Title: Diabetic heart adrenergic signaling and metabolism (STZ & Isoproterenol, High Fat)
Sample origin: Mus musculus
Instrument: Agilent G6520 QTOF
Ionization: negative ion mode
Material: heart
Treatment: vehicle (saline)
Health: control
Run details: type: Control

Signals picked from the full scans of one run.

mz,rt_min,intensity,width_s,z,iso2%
153.012,4.78,2.3e3,8,-,-
271.095,4.78,1.1e3,7,-,-
480.290,4.78,8.7e2,52,-,-
911.594,4.80,3.8e3,44,-,-
204.076,4.80,1.9e3,9,-,-
88.120,4.80,1.2e3,25,-,-
170.002,4.80,1.1e3,57,-,-
819.514,4.80,1.1e3,9,-,-
375.204,4.80,1.1e3,14,-,-
571.449,4.80,9.3e2,41,-,-
1033.955,4.80,8.0e2,21,-,-
341.063,4.81,2.8e3,31,-,-
913.601,4.81,8.6e2,33,-,-
195.129,4.83,2.3e3,23,-,-
379.344,4.83,1.5e3,33,-,-
112.979,4.83,1.3e3,14,-,-
777.510,4.83,8.0e2,14,-,-
485.307,4.85,1.5e3,8,-,-
363.199,4.85,8.4e2,11,-,-
147.037,4.86,4.0e3,27,-,-
241.081,4.86,1.4e3,69,-,-
684.567,4.86,1.0e3,7,-,-
229.172,4.86,8.1e2,8,-,-
683.569,4.88,1.1e3,57,-,-
572.446,4.88,1.0e3,42,-,-
381.109,4.90,1.1e3,12,-,-
720.454,4.90,8.0e2,26,-,-
285.094,4.91,2.1e3,15,-,-
343.107,4.93,1.6e3,13,-,-
940.566,4.93,1.5e3,28,1,32
814.524,4.93,8.1e2,19,-,-
806.514,4.93,8.1e2,21,-,-
185.145,4.95,3.0e3,17,-,-
570.446,4.95,2.1e3,42,-,-
337.224,4.95,1.3e3,20,-,-
267.217,4.95,1.1e3,6,-,-
407.139,4.95,9.3e2,8,-,-
201.139,4.95,8.3e2,10,-,-
642.536,4.95,8.0e2,25,-,-
341.069,4.96,2.4e3,6,-,-
